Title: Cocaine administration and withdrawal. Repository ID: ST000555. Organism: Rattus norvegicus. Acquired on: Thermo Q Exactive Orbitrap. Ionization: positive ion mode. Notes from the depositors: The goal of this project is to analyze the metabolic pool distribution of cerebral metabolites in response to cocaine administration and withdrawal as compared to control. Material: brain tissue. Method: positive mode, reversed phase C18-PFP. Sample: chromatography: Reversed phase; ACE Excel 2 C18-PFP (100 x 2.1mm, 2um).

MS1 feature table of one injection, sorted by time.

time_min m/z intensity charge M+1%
1.39 101.2 4.6e4 - -
1.39 324.9 4.0e4 - -
1.39 141.1 3.5e4 - -
1.39 236.1 3.3e4 - -
1.39 382.0 2.9e4 - -
1.39 335.1 2.8e4 - -
1.40 198.1 7.4e4 - -
1.40 226.2 5.1e4 - -
1.40 485.8 4.3e4 1 13
1.40 311.1 4.0e4 - -
1.40 333.1 3.6e4 1 25
1.40 218.1 3.6e4 - -
1.41 364.9 9.4e4 - -
1.41 287.1 3.1e4 - -
1.41 388.1 3.0e4 - -
1.41 444.1 2.9e4 - -
1.41 357.1 1.1e5 1 26
1.41 260.2 6.4e4 - -
1.41 230.2 5.7e4 1 25
1.41 411.3 2.7e4 - -
1.42 364.1 5.2e4 - -
1.42 430.1 4.6e4 1 24
1.42 397.0 3.2e4 - -
1.43 259.1 7.8e4 - -
1.43 208.1 5.2e4 - -
1.43 339.3 3.6e4 - -
1.43 347.2 2.6e4 - -
1.43 200.1 2.6e4 - -
1.43 151.2 7.8e4 - -
1.43 211.1 4.1e4 - -
1.43 210.0 3.6e4 - -
1.43 348.1 3.4e4 - -
1.43 219.1 3.0e4 - -
1.43 100.2 2.9e4 - -
1.44 359.9 5.1e4 - -
1.44 343.1 4.4e4 - -
1.44 149.2 3.4e4 - -
1.44 420.1 3.1e4 - -
1.45 268.2 1.3e5 1 22
1.45 176.2 4.6e4 - -
1.45 368.2 3.1e4 - -
1.45 209.2 2.9e4 - -
1.45 406.8 9.3e4 - -
1.45 341.7 9.2e4 - -
1.45 446.2 6.2e4 1 40
1.45 280.2 5.0e4 - -
1.45 346.1 3.7e4 - -
1.45 406.2 3.5e4 - -
1.45 671.0 3.3e4 - -
1.45 251.1 3.2e4 - -
1.45 519.1 3.0e4 1 48
1.45 288.1 2.6e4 - -
1.46 539.0 8.7e4 - -
1.46 299.9 8.5e4 - -
1.46 455.1 4.4e4 - -
1.46 245.1 3.6e4 - -
1.46 371.1 3.1e4 - -
1.46 577.1 3.1e4 1 39
1.46 568.9 3.0e4 - -
1.47 262.0 1.0e5 - -
1.47 224.0 6.3e4 - -
1.47 333.6 4.4e4 - -
1.47 365.4 4.0e4 - -
1.47 266.0 2.9e4 1 30
1.47 216.5 2.9e4 - -
1.47 192.0 4.6e4 - -
1.47 261.2 3.9e4 - -
1.47 191.2 3.9e4 - -
1.47 203.2 3.0e4 - -
1.47 237.2 2.6e4 - -
1.48 201.1 3.7e4 - -
1.48 235.2 2.8e4 - -
1.49 593.0 4.6e4 - -
1.49 129.2 3.8e4 - -
1.50 176.2 6.0e4 - -
1.50 566.9 5.9e4 1 29
1.50 267.2 4.8e4 - -
1.50 152.2 4.7e4 - -
1.50 820.5 4.6e4 - -
1.50 215.2 3.0e4 - -
1.50 431.1 9.4e4 1 26
1.50 83.0 3.1e4 - -
1.50 329.0 3.0e4 - -
1.50 981.8 2.8e4 - -
1.51 966.6 1.1e5 1 63
1.51 138.2 9.7e4 - -
1.51 89.3 1.2e5 - -
1.51 670.0 5.3e4 - -
1.51 226.8 4.7e4 - -
1.51 355.8 3.3e4 - -
1.51 533.0 3.1e4 - -
1.51 937.1 2.9e4 - -
1.51 667.2 2.8e4 1 37
1.52 399.0 8.4e4 - -
1.52 297.0 6.1e4 - -
1.52 561.7 4.3e4 1 25
1.52 565.0 4.0e4 - -
1.52 303.1 3.4e4 - -
1.52 316.2 2.5e4 - -
1.53 86.3 8.6e4 - -
1.53 164.1 4.6e4 - -
1.54 375.1 1.2e5 - -
1.54 192.0 5.0e4 - -
1.54 397.3 3.9e4 - -
1.54 391.0 3.0e4 - -
1.54 300.9 2.9e4 - -
1.54 379.9 1.2e5 - -
1.54 257.2 5.8e4 - -
1.54 541.6 4.6e4 1 27
1.54 300.0 4.5e4 - -
1.54 248.9 3.9e4 - -
1.54 397.0 3.2e4 - -
1.54 415.7 3.0e4 - -
1.55 255.4 3.6e4 - -
1.55 540.1 3.5e4 - -
1.55 276.0 3.1e4 - -
1.56 405.4 6.3e4 - -
1.56 223.1 4.7e4 - -
1.56 111.2 2.8e4 - -
1.56 281.1 5.3e4 - -
1.56 467.3 4.7e4 - -
1.56 429.7 2.8e4 - -
1.56 572.5 2.7e4 1 17
1.57 253.0 1.0e5 1 23
1.57 340.2 7.5e4 1 26
1.57 140.2 5.5e4 - -
1.57 324.7 4.4e4 - -
1.57 468.1 3.0e4 - -
1.58 284.0 5.9e4 - -
1.58 252.3 3.9e4 - -
1.58 264.2 3.8e4 - -
1.58 158.4 3.6e4 - -
1.58 318.1 2.6e4 - -
1.58 455.9 1.2e5 - -
1.58 271.2 7.3e4 - -
1.58 237.1 5.2e4 - -
1.58 95.1 3.5e4 - -
1.59 239.1 1.1e5 1 16
1.59 243.2 7.7e4 - -
1.59 485.4 6.1e4 1 38
1.59 417.3 3.4e4 - -
1.59 555.9 3.3e4 - -
1.59 244.0 3.2e4 - -
1.60 212.1 1.2e5 - -
1.60 194.1 6.9e4 - -
1.60 190.2 4.2e4 - -
1.60 213.0 3.4e4 - -
1.60 398.5 3.1e4 1 42
1.60 182.1 3.0e4 - -
1.60 189.1 2.9e4 - -
1.60 226.2 6.7e4 - -
1.60 233.2 3.4e4 - -
1.60 157.2 2.6e4 - -
1.61 162.1 4.4e4 - -
1.62 221.2 3.2e4 - -
1.63 346.1 7.6e4 - -
1.63 393.1 5.8e4 1 25
1.63 455.1 4.3e4 - -
1.63 259.2 4.1e4 - -
1.64 153.2 6.6e4 - -
1.64 427.2 4.3e4 - -
1.64 389.1 3.7e4 1 37
1.64 339.2 3.3e4 1 34
1.64 210.1 1.2e5 - -
1.64 253.2 8.9e4 1 23
1.64 228.0 6.6e4 1 18
1.64 227.1 5.2e4 - -
1.64 234.1 5.2e4 - -
1.65 264.2 3.3e4 - -
1.65 522.3 2.8e4 - -
1.66 168.3 1.0e5 - -
1.66 214.9 5.3e4 - -
1.67 95.5 9.6e4 - -
1.67 298.1 3.6e4 - -
1.67 302.2 3.4e4 - -
1.67 319.3 2.9e4 - -
1.68 315.1 9.7e4 1 16
1.69 411.9 3.4e4 - -
1.69 117.2 3.1e4 - -
1.70 293.1 4.9e4 - -
1.70 226.2 4.4e4 - -
1.70 242.9 3.3e4 - -
1.70 348.1 1.2e5 1 29
1.70 563.9 7.4e4 1 11
1.70 339.0 5.3e4 - -
1.70 460.2 2.9e4 1 30
1.71 100.2 8.1e4 - -
1.71 217.1 5.7e4 - -
1.71 414.1 3.7e4 1 39
1.72 101.2 3.0e4 - -
1.73 366.2 6.2e4 1 27
1.73 413.2 5.7e4 - -
1.73 150.1 6.0e4 - -
1.73 485.4 5.2e4 1 40
1.73 82.9 4.6e4 - -
1.73 244.0 4.3e4 - -
1.74 165.0 5.0e4 - -
1.74 411.2 4.3e4 1 31
1.74 192.1 3.0e4 - -
1.74 574.1 2.6e4 - -
1.75 269.1 5.0e4 - -
1.75 292.2 2.9e4 - -
1.75 95.0 2.6e4 - -
1.75 519.8 2.5e4 1 37
1.76 265.9 3.7e4 - -
1.77 301.0 8.8e4 - -
1.77 282.9 7.5e4 1 18
1.77 216.1 6.0e4 - -
1.78 220.1 7.3e4 - -
1.78 250.1 6.3e4 - -
1.78 228.2 5.1e4 - -
1.78 226.1 2.9e4 - -
1.79 201.1 6.8e4 - -
1.79 184.1 5.0e4 - -
1.80 290.2 7.7e4 1 17
1.81 458.0 5.8e4 1 17
1.81 610.2 3.2e4 1 31
1.81 333.2 4.5e4 - -
1.81 334.2 2.7e4 - -
1.82 354.0 3.7e4 1 24
1.82 332.2 2.8e4 - -
1.82 505.7 2.8e4 - -
1.83 385.0 1.1e5 1 16
1.83 257.1 1.0e5 - -
1.83 185.3 1.0e5 - -
1.83 204.1 3.6e4 - -
1.84 161.1 3.5e4 - -
1.85 218.1 6.5e4 - -
1.85 586.2 4.2e4 - -
1.85 403.9 3.0e4 - -
1.85 452.2 2.7e4 - -
1.86 532.6 1.1e5 - -
1.86 341.7 1.0e5 - -
1.86 128.3 7.2e4 - -
1.86 586.9 4.2e4 1 31
1.86 83.0 4.2e4 - -
1.86 144.2 6.5e4 - -
1.86 234.0 5.4e4 - -
1.86 342.1 4.8e4 - -
1.86 345.2 4.5e4 - -
1.86 287.0 3.5e4 - -
1.86 308.0 2.9e4 - -
1.86 336.0 2.5e4 - -
1.86 390.0 2.5e4 - -
1.87 259.2 3.2e4 - -
1.87 219.2 2.8e4 - -
1.88 264.1 4.9e4 - -
1.88 302.2 4.1e4 - -
1.88 120.2 1.0e5 - -
1.88 265.0 5.6e4 - -
1.88 226.0 5.3e4 - -
1.88 95.2 4.1e4 - -
1.88 300.0 3.3e4 - -
1.89 225.1 1.0e5 - -
1.89 333.9 6.6e4 1 27
1.89 279.0 4.8e4 - -
1.89 363.6 3.9e4 - -
1.89 412.1 3.0e4 - -
1.90 442.0 9.2e4 - -
1.90 311.1 8.1e4 1 25
1.90 441.1 7.9e4 - -
1.90 246.1 2.8e4 - -
1.90 299.1 2.7e4 - -
1.90 369.9 6.0e4 - -
1.90 628.6 4.7e4 - -
1.91 221.2 6.4e4 - -
1.91 203.1 5.6e4 - -
1.91 269.1 4.1e4 - -
1.91 384.0 3.6e4 - -
1.91 471.7 3.4e4 - -
1.92 524.7 3.2e4 - -
1.93 478.8 7.1e4 1 13
1.93 436.0 6.0e4 1 20
1.93 629.6 3.9e4 - -
1.93 404.1 3.5e4 - -
1.93 160.2 3.5e4 - -
1.93 653.4 3.0e4 1 46
1.93 455.6 4.2e4 1 16
1.93 638.0 2.9e4 1 32
1.94 418.1 1.0e5 1 24
1.94 384.9 8.7e4 - -
1.94 428.6 7.5e4 1 44
1.94 315.2 4.2e4 - -
1.94 462.9 2.9e4 - -
1.95 353.1 3.9e4 - -
1.95 551.0 3.4e4 1 43
1.95 385.5 3.3e4 - -
1.95 462.5 2.9e4 1 22
1.95 389.1 6.5e4 1 27
1.95 528.5 4.0e4 1 28
1.95 347.9 3.1e4 - -
1.96 227.0 1.2e5 - -
1.96 352.1 7.5e4 - -
1.96 503.8 6.0e4 1 25
1.96 514.5 4.0e4 1 21
1.96 209.2 3.8e4 - -
1.97 536.5 9.4e4 1 32
1.97 519.3 8.8e4 - -
1.97 787.7 6.6e4 - -
1.97 504.2 3.6e4 1 42
1.97 477.8 3.4e4 - -
1.97 514.0 3.2e4 1 34
1.97 195.1 9.7e4 - -
1.97 212.1 8.9e4 - -
1.97 189.1 5.9e4 - -
1.97 226.3 4.3e4 - -
1.97 463.9 3.0e4 - -
1.97 449.1 2.9e4 1 46
1.98 501.2 6.6e4 1 30
1.98 499.1 4.5e4 1 39
1.98 219.1 3.5e4 - -
1.98 649.1 2.6e4 1 34
1.99 682.0 3.7e4 1 45
1.99 434.4 3.2e4 - -
1.99 234.1 2.9e4 - -
1.99 246.1 2.6e4 - -
1.99 445.9 2.5e4 - -
2.00 164.8 7.1e4 - -
2.00 445.4 4.8e4 - -
2.00 341.8 2.6e4 - -
2.00 249.3 1.0e5 - -
2.00 223.2 5.9e4 - -
2.00 524.9 3.5e4 - -
2.00 532.3 3.3e4 1 39
2.00 252.1 2.8e4 - -
2.02 601.7 8.4e4 1 23
2.02 361.6 5.7e4 - -
2.02 373.1 3.1e4 - -
2.02 593.9 9.5e4 1 28
2.02 602.1 2.6e4 - -
2.03 242.2 6.1e4 - -
2.03 492.2 4.4e4 1 46
2.03 319.1 3.3e4 - -
2.03 460.3 3.3e4 - -
2.03 475.2 2.9e4 1 39
2.03 239.1 2.7e4 - -
2.04 238.2 8.0e4 - -
2.04 536.8 4.8e4 - -
2.04 600.7 3.5e4 - -
2.04 237.2 3.1e4 - -
2.04 738.5 3.0e4 - -
2.04 593.2 2.8e4 - -
2.04 382.0 8.6e4 1 33
2.04 184.2 5.0e4 - -
2.05 386.1 1.1e5 1 23
2.05 714.3 1.0e5 - -
2.05 257.1 9.7e4 - -
2.05 578.3 7.2e4 - -
2.05 380.2 7.1e4 1 34
2.05 546.0 5.9e4 1 22
2.05 756.7 5.5e4 - -
2.05 731.6 4.2e4 - -
2.05 491.9 2.6e4 - -
2.06 409.7 4.0e4 - -
2.07 264.0 3.9e4 - -
2.07 341.2 3.0e4 - -
2.07 351.4 2.6e4 - -
2.07 232.2 7.2e4 - -
2.07 201.0 6.1e4 - -
2.07 428.0 5.5e4 - -
2.07 170.2 5.5e4 - -
2.07 665.9 4.0e4 1 41
2.07 315.2 3.7e4 - -
2.07 233.2 3.3e4 - -
2.07 629.5 3.3e4 - -
2.07 231.1 2.8e4 - -
2.07 628.8 2.7e4 - -
2.08 447.9 5.6e4 - -
2.08 230.0 3.1e4 - -
2.08 293.2 2.8e4 - -
2.09 229.1 9.3e4 - -
2.09 419.2 8.2e4 - -
2.09 627.5 4.1e4 - -
2.09 429.1 3.5e4 1 31
2.10 657.6 5.2e4 - -
2.10 329.3 3.6e4 - -
2.10 261.2 2.9e4 - -
2.11 152.2 7.6e4 - -
2.11 645.6 4.8e4 1 15
2.11 80.3 3.4e4 - -
2.11 226.3 2.7e4 - -
2.12 509.8 1.1e5 1 43
2.12 389.2 7.5e4 1 36
2.12 237.2 5.6e4 - -
2.12 475.2 3.1e4 - -
2.12 471.1 3.2e4 - -
2.12 542.0 2.9e4 - -
2.12 937.2 2.7e4 - -
2.14 240.1 6.4e4 - -
2.14 519.9 6.2e4 - -
2.14 367.4 4.3e4 - -
2.14 255.0 3.5e4 - -
2.14 257.0 2.8e4 - -
2.14 357.2 8.3e4 - -
2.14 423.4 6.1e4 - -
2.14 380.4 4.7e4 1 40
2.14 295.1 4.2e4 - -
2.14 161.1 3.1e4 - -
2.15 180.2 1.2e5 - -
2.15 280.0 3.2e4 - -
